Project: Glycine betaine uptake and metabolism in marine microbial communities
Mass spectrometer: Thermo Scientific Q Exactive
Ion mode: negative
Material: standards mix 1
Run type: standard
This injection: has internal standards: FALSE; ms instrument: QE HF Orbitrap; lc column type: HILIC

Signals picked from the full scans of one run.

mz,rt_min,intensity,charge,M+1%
144.0558,5.04,2.9e5,-,-
69.0082,5.04,1.8e5,-,-
72.9919,5.04,1.1e5,-,-
227.8714,5.06,1.9e5,-,-
60.9737,5.06,1.4e5,-,-
67.0290,5.09,2.9e5,-,-
92.0494,5.09,1.4e5,-,-
61.0173,5.12,7.1e5,-,-
239.1400,5.12,2.1e5,-,-
80.9156,5.12,8.5e4,-,-
134.8937,5.12,7.2e4,-,-
130.0400,5.13,8.0e5,-,-
121.0509,5.13,7.7e5,-,-
131.0353,5.13,7.3e5,-,-
133.0509,5.13,7.3e5,-,-
105.0447,5.13,6.9e5,-,-
157.0511,5.13,6.1e5,-,-
148.0507,5.13,5.8e5,-,-
118.0400,5.13,5.6e5,-,-
122.0349,5.13,4.3e5,-,-
175.0618,5.13,3.6e5,-,-
187.0620,5.13,2.4e5,-,-
116.0243,5.13,2.3e5,-,-
185.0824,5.13,1.7e5,-,-
188.0927,5.13,1.0e5,-,-
100.0393,5.15,1.3e5,-,-
208.0612,5.15,9.6e4,-,-
61.0026,5.16,3.5e5,-,-
87.0189,5.16,1.1e5,-,-
61.0039,5.18,3.3e5,-,-
162.0777,5.18,3.0e5,-,-
137.0347,5.18,1.3e5,-,-
163.0617,5.19,5.8e5,-,-
136.0506,5.19,5.1e5,-,-
172.0622,5.19,3.0e5,-,-
210.0781,5.19,2.3e5,-,-
183.0667,5.19,1.7e5,-,-
227.8743,5.22,1.9e5,-,-
238.1278,5.22,8.8e4,-,-
61.9984,5.25,2.0e5,-,-
227.2014,5.28,1.8e5,-,-
97.0396,5.28,1.1e5,-,-
61.0174,5.30,8.7e5,-,-
114.9351,5.30,7.0e5,-,-
281.2488,5.30,1.1e5,-,-
316.1517,5.31,1.6e5,-,-
80.0105,5.31,1.3e5,-,-
105.0446,5.36,7.2e5,-,-
131.0353,5.36,6.6e5,-,-
130.0400,5.36,6.4e5,-,-
60.8695,5.36,6.4e5,-,-
121.0508,5.36,6.0e5,-,-
118.0399,5.36,5.2e5,-,-
145.0511,5.36,5.1e5,-,-
171.0667,5.36,4.9e5,-,-
157.0511,5.36,4.4e5,-,-
163.0616,5.36,3.5e5,-,-
147.0667,5.36,3.3e5,-,-
144.0557,5.36,2.9e5,-,-
186.0779,5.36,2.8e5,-,-
122.0349,5.36,2.5e5,-,-
175.0618,5.36,2.2e5,-,-
172.0621,5.36,2.1e5,-,-
239.1063,5.36,1.1e5,-,-
376.1229,5.37,1.6e5,-,-
233.9721,5.37,1.1e5,-,-
88.0028,5.39,1.5e5,-,-
60.8695,5.40,7.6e5,-,-
60.9825,5.42,6.3e5,-,-
61.0359,5.42,3.1e5,-,-
154.0865,5.42,1.8e5,-,-
157.0116,5.42,1.0e5,-,-
294.1790,5.42,9.5e4,-,-
61.0270,5.43,3.1e5,-,-
311.1690,5.43,1.7e5,-,-
110.0348,5.43,1.2e5,-,-
128.0343,5.43,1.1e5,-,-
72.0079,5.43,1.1e5,-,-
170.0233,5.43,8.4e4,-,-
114.9351,5.45,6.9e5,-,-
135.0433,5.45,2.8e5,-,-
61.0051,5.45,2.4e5,-,-
138.0187,5.45,1.3e5,-,-
293.1439,5.45,1.1e5,-,-
167.0568,5.45,8.5e4,-,-
213.0731,5.46,1.6e5,-,-
197.0424,5.49,2.8e5,-,-
60.9742,5.49,1.6e5,-,-
233.9724,5.49,1.1e5,-,-
96.0080,5.51,8.3e4,-,-
165.0219,5.52,4.8e5,-,-
82.0286,5.55,3.2e5,-,-
148.0506,5.55,2.9e5,-,-
159.0668,5.55,1.6e5,-,-
135.0666,5.55,1.1e5,-,-
238.1276,5.55,9.9e4,-,-
87.0187,5.55,9.5e4,-,-
65.0133,5.57,5.3e5,-,-
132.0557,5.57,4.8e5,-,-
95.0239,5.57,2.5e5,-,-
